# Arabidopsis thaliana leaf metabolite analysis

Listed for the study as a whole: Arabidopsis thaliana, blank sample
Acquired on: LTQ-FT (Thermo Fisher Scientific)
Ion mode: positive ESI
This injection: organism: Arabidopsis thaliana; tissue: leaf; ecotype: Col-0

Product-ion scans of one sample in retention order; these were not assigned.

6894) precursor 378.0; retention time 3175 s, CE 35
mz:
311.0; 310.0; 309.2; 308.0
Intensity:
14; 100; 26; 11

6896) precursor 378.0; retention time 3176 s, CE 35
mz:
311.0; 310.0; 309.2; 308.0
Intensity:
12; 100; 23; 17

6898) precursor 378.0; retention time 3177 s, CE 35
mz:
311.0; 310.0; 309.0; 308.0
Intensity:
12; 100; 14; 8

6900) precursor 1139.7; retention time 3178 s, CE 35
mz:
1122.6; 1121.6; 1111.7; 1083.7; 1082.6; 1081.6; 1081.0; 1079.8; 1011.6; 1010.5
Intensity:
27; 42; 3; 4; 64; 100; 8; 7; 3; 6

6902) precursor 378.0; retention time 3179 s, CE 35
mz:
311.0; 309.9; 309.0; 308.0
Intensity:
12; 100; 14; 17

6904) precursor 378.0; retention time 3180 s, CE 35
mz:
311.1; 310.0; 309.2; 308.0
Intensity:
12; 100; 22; 13

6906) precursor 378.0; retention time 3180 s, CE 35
mz:
311.1; 310.0; 309.2; 308.0
Intensity:
13; 100; 23; 12

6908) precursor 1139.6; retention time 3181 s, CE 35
mz:
1122.6; 1121.6; 1119.6; 1111.8; 1083.7; 1082.6; 1081.6; 1079.7; 1053.6; 1010.5
Intensity:
21; 42; 3; 3; 7; 57; 100; 7; 3; 5

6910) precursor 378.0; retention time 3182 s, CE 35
mz:
311.1; 310.0; 309.2; 308.0
Intensity:
12; 100; 23; 14

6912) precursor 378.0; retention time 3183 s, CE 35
mz:
311.0; 310.0; 309.2; 308.0
Intensity:
11; 100; 20; 19

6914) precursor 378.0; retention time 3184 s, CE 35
mz:
311.0; 310.0; 309.2; 308.0
Intensity:
12; 100; 24; 14

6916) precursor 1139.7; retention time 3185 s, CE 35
mz:
1122.6; 1121.6; 1119.7; 1111.6; 1083.6; 1082.6; 1081.5; 1079.5; 1053.6; 1010.4
Intensity:
20; 36; 3; 3; 3; 53; 100; 7; 3; 4

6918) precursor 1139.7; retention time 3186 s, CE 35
mz:
1122.6; 1121.5; 1119.5; 1111.6; 1083.5; 1082.6; 1081.6; 1079.6; 1053.8; 1010.5
Intensity:
23; 38; 2; 2; 4; 55; 100; 7; 3; 5

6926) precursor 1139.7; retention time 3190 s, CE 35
mz:
1122.6; 1121.7; 1120.9; 1111.6; 1083.7; 1082.6; 1081.6; 1080.9; 1079.7; 1010.5
Intensity:
23; 36; 3; 3; 3; 64; 100; 9; 6; 6

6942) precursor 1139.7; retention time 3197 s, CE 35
mz:
1122.6; 1121.7; 1121.0; 1111.7; 1083.7; 1082.6; 1081.6; 1079.7; 1011.7; 1010.6
Intensity:
21; 37; 3; 3; 3; 54; 100; 4; 2; 4

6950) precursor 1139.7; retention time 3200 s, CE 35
mz:
1122.6; 1121.6; 1120.9; 1082.6; 1081.6; 1079.8; 1054.7; 1053.6; 1011.7; 1010.6
Intensity:
24; 35; 4; 61; 100; 5; 2; 3; 3; 5

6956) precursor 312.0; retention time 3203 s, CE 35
mz:
284.0; 283.1; 282.0; 269.9; 268.9; 248.1; 247.1; 246.1; 245.1; 204.0
Intensity:
92; 41; 47; 57; 20; 29; 46; 100; 18; 30

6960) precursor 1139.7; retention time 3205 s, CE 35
mz:
1122.6; 1121.7; 1121.0; 1111.5; 1082.6; 1081.6; 1081.0; 1079.6; 1053.6; 1010.6
Intensity:
27; 34; 6; 4; 60; 100; 11; 6; 3; 4

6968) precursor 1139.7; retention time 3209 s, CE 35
mz:
1122.6; 1121.6; 1120.6; 1111.6; 1083.5; 1082.6; 1081.5; 1079.7; 1054.6; 1010.6
Intensity:
23; 44; 5; 5; 4; 59; 100; 7; 2; 4

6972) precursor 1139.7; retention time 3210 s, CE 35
mz:
1122.6; 1121.5; 1119.5; 1093.0; 1083.6; 1082.6; 1081.5; 1079.7; 1053.6; 1010.4
Intensity:
25; 44; 2; 3; 4; 67; 100; 8; 3; 5

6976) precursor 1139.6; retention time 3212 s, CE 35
mz:
1122.6; 1121.7; 1121.0; 1083.5; 1082.6; 1081.5; 1079.6; 1053.5; 1011.6; 1010.5
Intensity:
23; 31; 6; 3; 61; 100; 5; 3; 2; 6

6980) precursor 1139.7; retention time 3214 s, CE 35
mz:
1122.6; 1121.7; 1083.6; 1082.6; 1081.6; 1080.8; 1079.6; 1054.6; 1053.7; 1010.4
Intensity:
21; 43; 4; 61; 100; 8; 6; 3; 3; 4

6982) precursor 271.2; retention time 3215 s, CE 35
mz:
271.2; 244.0; 242.0; 230.0; 229.4; 228.7; 225.2; 204.1; 168.0; 165.1
Intensity:
75; 50; 100; 34; 20; 33; 21; 76; 33; 36

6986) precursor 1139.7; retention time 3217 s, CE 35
mz:
1122.6; 1121.6; 1119.8; 1083.7; 1082.6; 1081.6; 1080.9; 1079.6; 1054.5; 1010.7
Intensity:
27; 45; 3; 4; 65; 100; 12; 7; 3; 4

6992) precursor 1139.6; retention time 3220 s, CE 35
mz:
1122.6; 1121.7; 1121.0; 1083.6; 1082.6; 1081.6; 1081.0; 1079.6; 1011.6; 1010.5
Intensity:
26; 37; 6; 5; 64; 100; 12; 6; 3; 6

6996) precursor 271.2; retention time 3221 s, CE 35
mz:
271.4; 249.0; 244.1; 243.0; 242.1; 230.0; 225.2; 206.0; 204.2; 183.4
Intensity:
18; 10; 21; 11; 100; 16; 10; 11; 26; 18

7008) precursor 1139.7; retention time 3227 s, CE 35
mz:
1122.7; 1121.6; 1119.7; 1111.7; 1083.7; 1082.6; 1081.6; 1079.6; 1053.6; 1010.6
Intensity:
24; 39; 2; 3; 2; 55; 100; 6; 3; 4

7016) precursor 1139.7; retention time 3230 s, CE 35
mz:
1122.6; 1121.6; 1119.5; 1111.7; 1083.6; 1082.7; 1081.6; 1080.9; 1079.7; 1010.6
Intensity:
24; 37; 2; 3; 5; 61; 100; 8; 5; 5

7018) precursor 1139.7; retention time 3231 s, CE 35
mz:
1122.6; 1121.6; 1083.7; 1082.6; 1081.5; 1079.7; 1054.4; 1053.6; 1011.7; 1010.7
Intensity:
24; 41; 4; 56; 100; 5; 2; 3; 3; 4

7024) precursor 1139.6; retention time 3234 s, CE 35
mz:
1122.6; 1121.6; 1111.7; 1083.6; 1082.6; 1081.6; 1079.7; 1053.7; 1011.6; 1010.5
Intensity:
20; 41; 3; 4; 55; 100; 5; 2; 3; 4

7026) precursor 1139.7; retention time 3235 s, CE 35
mz:
1122.6; 1121.6; 1083.7; 1082.6; 1081.6; 1079.5; 1054.6; 1053.6; 1011.5; 1010.5
Intensity:
29; 44; 4; 58; 100; 6; 2; 4; 2; 5

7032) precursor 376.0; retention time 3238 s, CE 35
mz:
309.0; 307.9
Intensity:
13; 100

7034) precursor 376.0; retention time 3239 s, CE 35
mz:
309.0; 307.9
Intensity:
12; 100

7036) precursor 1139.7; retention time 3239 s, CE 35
mz:
1122.6; 1121.6; 1111.8; 1083.6; 1082.6; 1081.6; 1079.8; 1053.7; 1011.6; 1010.5
Intensity:
24; 38; 2; 5; 52; 100; 5; 2; 3; 3

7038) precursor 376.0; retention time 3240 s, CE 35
mz:
308.9; 307.9
Intensity:
13; 100

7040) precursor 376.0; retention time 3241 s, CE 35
mz:
309.0; 308.0
Intensity:
11; 100

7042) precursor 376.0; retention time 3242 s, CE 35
mz:
309.0; 307.9
Intensity:
12; 100

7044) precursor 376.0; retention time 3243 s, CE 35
mz:
309.0; 307.9
Intensity:
11; 100

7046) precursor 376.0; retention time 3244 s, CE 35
mz:
308.9; 307.9
Intensity:
12; 100

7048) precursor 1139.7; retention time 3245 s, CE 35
mz:
1122.6; 1121.6; 1119.7; 1111.7; 1083.7; 1082.6; 1081.6; 1080.9; 1079.5; 1010.5
Intensity:
28; 41; 4; 3; 5; 67; 100; 14; 7; 5

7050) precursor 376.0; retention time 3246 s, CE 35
mz:
309.1; 307.9
Intensity:
12; 100

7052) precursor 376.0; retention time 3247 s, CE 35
mz:
309.1; 307.9
Intensity:
12; 100

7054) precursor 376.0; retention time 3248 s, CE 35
mz:
309.0; 308.0
Intensity:
10; 100

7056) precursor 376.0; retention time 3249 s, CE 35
mz:
308.9; 307.9
Intensity:
13; 100

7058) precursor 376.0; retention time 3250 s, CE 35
mz:
309.0; 307.9
Intensity:
12; 100

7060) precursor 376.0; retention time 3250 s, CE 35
mz:
308.9; 308.0
Intensity:
11; 100

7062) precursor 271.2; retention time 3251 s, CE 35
mz:
271.3; 242.0; 230.0; 229.2; 227.1; 208.4; 207.0; 204.0; 178.1; 140.1
Intensity:
100; 51; 17; 22; 8; 12; 10; 18; 7; 9

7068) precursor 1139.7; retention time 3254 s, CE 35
mz:
1123.6; 1122.6; 1121.6; 1111.5; 1083.7; 1082.6; 1081.5; 1079.6; 1053.6; 1010.4
Intensity:
3; 26; 43; 3; 6; 66; 100; 6; 2; 5

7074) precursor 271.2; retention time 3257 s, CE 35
mz:
271.2; 242.0; 231.0; 230.2; 229.0; 206.0; 204.2; 201.8; 177.2; 176.1
Intensity:
100; 94; 32; 47; 70; 33; 55; 26; 27; 25

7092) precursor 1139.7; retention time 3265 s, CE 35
mz:
1122.7; 1121.6; 1111.7; 1083.7; 1082.6; 1081.6; 1079.7; 1053.5; 1011.5; 1010.5
Intensity:
22; 35; 2; 3; 53; 100; 5; 3; 2; 4

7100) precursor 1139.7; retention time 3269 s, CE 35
mz:
1122.6; 1121.6; 1119.7; 1083.7; 1082.6; 1081.6; 1080.9; 1079.7; 1054.6; 1010.5
Intensity:
24; 41; 3; 4; 60; 100; 10; 8; 3; 4

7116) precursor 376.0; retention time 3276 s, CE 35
mz:
309.0; 307.9
Intensity:
10; 100

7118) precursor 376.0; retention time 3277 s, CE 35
mz:
308.9; 307.9
Intensity:
12; 100

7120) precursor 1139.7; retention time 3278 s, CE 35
mz:
1122.6; 1121.5; 1111.7; 1083.6; 1082.6; 1081.6; 1081.0; 1079.7; 1053.5; 1010.5
Intensity:
26; 45; 4; 3; 63; 100; 13; 8; 3; 5

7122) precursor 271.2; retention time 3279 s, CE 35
mz:
271.3; 242.0; 229.3; 227.1; 225.0; 215.4; 205.9; 204.2; 190.2; 121.2
Intensity:
100; 97; 44; 49; 51; 41; 79; 99; 43; 42

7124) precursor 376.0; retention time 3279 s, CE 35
mz:
309.0; 308.0
Intensity:
11; 100

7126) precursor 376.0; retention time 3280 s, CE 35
mz:
309.0; 308.0
Intensity:
11; 100

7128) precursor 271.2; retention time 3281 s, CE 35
mz:
271.4; 253.4; 243.1; 242.1; 215.0; 206.0; 204.3; 168.4; 124.4; 104.2
Intensity:
44; 8; 20; 100; 20; 42; 14; 24; 7; 15

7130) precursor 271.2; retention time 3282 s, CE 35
mz:
271.3; 258.7; 244.1; 243.3; 241.9; 230.9; 227.2; 206.1; 168.3; 166.3
Intensity:
100; 18; 10; 16; 26; 14; 4; 35; 11; 12

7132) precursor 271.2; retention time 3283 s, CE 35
mz:
271.2; 254.2; 242.1; 241.1; 229.8; 229.1; 226.9; 204.2; 198.1; 134.2
Intensity:
100; 26; 77; 56; 38; 26; 28; 31; 18; 28

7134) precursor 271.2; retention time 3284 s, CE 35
mz:
271.3; 250.4; 242.0; 235.0; 233.1; 207.2; 204.1; 167.9; 166.2; 135.1
Intensity:
100; 30; 61; 12; 7; 13; 22; 23; 15; 15

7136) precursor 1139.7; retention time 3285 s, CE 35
mz:
1122.6; 1121.6; 1111.4; 1083.5; 1082.5; 1081.7; 1081.0; 1079.6; 1053.6; 1010.5
Intensity:
30; 43; 4; 5; 71; 100; 19; 8; 5; 4

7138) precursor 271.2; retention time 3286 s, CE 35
mz:
271.3; 250.2; 243.9; 242.0; 230.1; 227.6; 206.0; 203.3; 170.3; 104.1
Intensity:
100; 32; 12; 98; 16; 17; 15; 18; 20; 16

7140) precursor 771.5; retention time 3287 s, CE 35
mz:
520.2; 519.3; 494.2; 493.2
Intensity:
14; 44; 22; 100

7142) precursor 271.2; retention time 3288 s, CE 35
mz:
271.2; 243.0; 242.1; 229.9; 220.9; 215.2; 208.0; 206.9; 135.2; 121.1
Intensity:
100; 11; 28; 18; 8; 29; 10; 13; 10; 13

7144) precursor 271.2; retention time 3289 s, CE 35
mz:
271.4; 253.0; 241.8; 229.3; 204.7; 204.0; 178.1; 166.1; 140.4; 135.1
Intensity:
100; 5; 45; 8; 4; 36; 6; 6; 4; 6

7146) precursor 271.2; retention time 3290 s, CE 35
mz:
271.3; 242.9; 241.9; 231.2; 230.4; 211.3; 206.1; 204.0; 201.1; 135.3
Intensity:
100; 9; 72; 16; 19; 6; 28; 79; 6; 75

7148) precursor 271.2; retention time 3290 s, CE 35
mz:
271.4; 243.1; 242.0; 230.0; 229.0; 203.8; 166.1; 135.2; 134.0; 104.2
Intensity:
47; 24; 89; 100; 15; 15; 20; 81; 25; 30

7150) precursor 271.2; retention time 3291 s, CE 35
mz:
271.2; 244.1; 242.0; 230.0; 229.0; 226.1; 207.3; 181.1; 168.2; 135.0
Intensity:
100; 4; 61; 6; 37; 14; 11; 16; 51; 27

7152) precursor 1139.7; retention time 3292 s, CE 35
mz:
1122.6; 1121.6; 1111.6; 1083.7; 1082.6; 1081.5; 1079.6; 1053.5; 1011.5; 1010.5
Intensity:
26; 36; 3; 4; 62; 100; 4; 3; 2; 7

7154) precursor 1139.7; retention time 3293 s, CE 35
mz:
1122.6; 1121.7; 1121.1; 1111.7; 1082.6; 1081.6; 1079.7; 1053.5; 1011.6; 1010.5
Intensity:
21; 33; 4; 3; 57; 100; 4; 2; 2; 4

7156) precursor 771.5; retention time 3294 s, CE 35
mz:
520.3; 519.3; 494.4; 493.3
Intensity:
11; 46; 24; 100

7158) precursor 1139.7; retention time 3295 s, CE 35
mz:
1122.6; 1121.6; 1121.0; 1111.7; 1083.6; 1082.6; 1081.5; 1079.6; 1053.5; 1010.5
Intensity:
22; 37; 3; 3; 3; 60; 100; 5; 3; 3

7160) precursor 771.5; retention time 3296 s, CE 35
mz:
520.3; 519.3; 494.3; 493.3
Intensity:
12; 45; 21; 100

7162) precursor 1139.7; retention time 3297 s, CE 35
mz:
1122.6; 1121.6; 1121.0; 1111.6; 1083.6; 1082.7; 1081.7; 1081.0; 1079.7; 1010.5
Intensity:
29; 39; 3; 3; 5; 64; 100; 14; 5; 4

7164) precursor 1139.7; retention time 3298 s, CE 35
mz:
1122.6; 1121.6; 1120.9; 1111.4; 1083.5; 1082.6; 1081.6; 1079.6; 1053.6; 1010.5
Intensity:
26; 35; 3; 2; 4; 60; 100; 5; 3; 5

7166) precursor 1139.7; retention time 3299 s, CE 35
mz:
1122.6; 1121.6; 1111.6; 1083.5; 1082.6; 1081.6; 1080.9; 1079.7; 1053.4; 1010.6
Intensity:
27; 41; 4; 5; 65; 100; 7; 4; 3; 5

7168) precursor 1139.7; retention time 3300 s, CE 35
mz:
1122.6; 1121.6; 1111.7; 1083.7; 1082.6; 1081.6; 1080.9; 1079.5; 1011.5; 1010.5
Intensity:
28; 45; 3; 3; 61; 100; 10; 4; 4; 4

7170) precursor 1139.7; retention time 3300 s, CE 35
mz:
1123.6; 1122.6; 1121.6; 1111.6; 1083.6; 1082.6; 1081.6; 1079.7; 1053.5; 1010.5
Intensity:
3; 25; 42; 4; 5; 63; 100; 2; 3; 4

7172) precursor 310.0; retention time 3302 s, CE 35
mz:
283.1; 282.0; 281.1; 268.0; 247.1; 246.0; 245.1; 244.0; 204.0; 202.0
Intensity:
13; 100; 12; 62; 16; 64; 25; 32; 21; 10

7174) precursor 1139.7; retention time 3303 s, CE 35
mz:
1123.5; 1122.5; 1121.7; 1111.6; 1083.6; 1082.6; 1081.6; 1054.6; 1053.6; 1010.5
Intensity:
2; 22; 37; 3; 5; 60; 100; 3; 3; 4

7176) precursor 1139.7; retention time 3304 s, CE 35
mz:
1123.5; 1122.6; 1121.6; 1111.6; 1083.6; 1082.6; 1081.6; 1053.5; 1010.5; 914.5
Intensity:
3; 28; 42; 4; 6; 58; 100; 3; 3; 3

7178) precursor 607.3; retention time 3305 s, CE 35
mz:
575.2; 396.3; 395.3; 394.5; 393.2; 364.3; 363.2
Intensity:
3; 22; 100; 11; 23; 3; 9

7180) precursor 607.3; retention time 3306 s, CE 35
mz:
575.3; 396.2; 395.2; 394.2; 393.2; 364.3; 363.2
Intensity:
3; 24; 100; 6; 28; 2; 11

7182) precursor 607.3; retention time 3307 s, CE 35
mz:
575.3; 396.2; 395.2; 394.4; 393.2; 364.3; 363.2
Intensity:
2; 25; 100; 10; 22; 3; 11

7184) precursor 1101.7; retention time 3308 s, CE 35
mz:
1084.7; 1083.5; 1043.4; 892.5; 666.3; 665.3; 647.2; 607.3; 486.2; 485.3
Intensity:
15; 20; 45; 13; 26; 100; 19; 12; 11; 15

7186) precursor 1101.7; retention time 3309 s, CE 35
mz:
1084.6; 1083.6; 1043.4; 892.5; 666.3; 665.2; 647.2; 607.3; 486.2; 485.2
Intensity:
10; 21; 28; 14; 23; 100; 20; 8; 9; 9

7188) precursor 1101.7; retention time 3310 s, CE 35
mz:
1084.6; 1083.5; 1043.4; 892.4; 666.2; 665.2; 647.3; 607.3; 486.3; 485.2
Intensity:
13; 21; 38; 12; 22; 100; 20; 9; 8; 12

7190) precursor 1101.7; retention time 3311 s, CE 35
mz:
1084.7; 1083.5; 1043.5; 892.4; 666.3; 665.3; 647.3; 607.2; 486.1; 485.2
Intensity:
13; 22; 29; 12; 23; 100; 20; 8; 8; 10

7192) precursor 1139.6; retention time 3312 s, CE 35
mz:
1122.6; 1121.7; 1102.4; 1083.6; 1082.6; 1081.6; 1054.5; 1053.5; 1011.4; 1010.6
Intensity:
25; 40; 3; 7; 62; 100; 3; 3; 3; 4

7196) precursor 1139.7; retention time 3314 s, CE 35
mz:
1122.6; 1121.6; 1083.6; 1082.5; 1081.5; 1054.8; 1053.6; 1011.6; 1010.5; 914.3
Intensity:
24; 37; 6; 55; 100; 2; 3; 3; 4; 2

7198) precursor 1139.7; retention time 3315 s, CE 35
mz:
1122.6; 1121.6; 1120.3; 1111.7; 1083.7; 1082.6; 1081.6; 1053.7; 1011.5; 1010.6
Intensity:
23; 42; 3; 3; 3; 59; 100; 4; 3; 4

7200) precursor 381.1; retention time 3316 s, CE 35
mz:
371.4; 362.9; 361.9; 345.9; 340.0; 338.0; 308.0; 219.0; 218.1; 201.1
Intensity:
19; 36; 39; 39; 55; 100; 27; 28; 34; 25

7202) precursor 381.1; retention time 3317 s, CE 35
mz:
364.0; 362.9; 362.0; 361.2; 340.0; 338.0; 336.0; 219.1; 218.1; 201.0
Intensity:
26; 24; 35; 19; 71; 100; 24; 25; 18; 19

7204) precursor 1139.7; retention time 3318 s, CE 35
mz:
1122.6; 1121.6; 1111.7; 1083.6; 1082.6; 1081.6; 1075.4; 1053.6; 1037.6; 1010.6
Intensity:
27; 37; 4; 4; 56; 100; 3; 3; 3; 4

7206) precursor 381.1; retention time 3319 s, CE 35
mz:
363.9; 363.0; 361.9; 358.0; 340.0; 337.9; 336.2; 308.0; 219.2; 201.1
Intensity:
31; 20; 46; 32; 100; 91; 18; 19; 21; 18

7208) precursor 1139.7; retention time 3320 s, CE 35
mz:
1122.6; 1121.6; 1112.8; 1083.7; 1082.6; 1081.6; 1054.7; 1053.6; 1011.5; 1010.5
Intensity:
26; 39; 3; 2; 56; 100; 2; 3; 2; 4

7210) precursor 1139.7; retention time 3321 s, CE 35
mz:
1122.6; 1121.6; 1112.7; 1111.6; 1083.6; 1082.6; 1081.6; 1054.5; 1053.3; 1010.5
Intensity:
26; 44; 3; 3; 3; 59; 100; 3; 4; 5

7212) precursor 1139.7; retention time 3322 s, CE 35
mz:
1123.6; 1122.6; 1121.6; 1111.6; 1083.6; 1082.6; 1081.6; 1053.4; 1011.5; 1010.5
Intensity:
12; 27; 40; 4; 27; 64; 100; 3; 4; 4

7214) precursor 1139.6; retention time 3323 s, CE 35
mz:
1122.6; 1121.6; 1119.6; 1111.7; 1092.7; 1083.6; 1082.6; 1081.6; 1053.6; 1010.5
Intensity:
27; 38; 3; 3; 3; 4; 58; 100; 3; 4
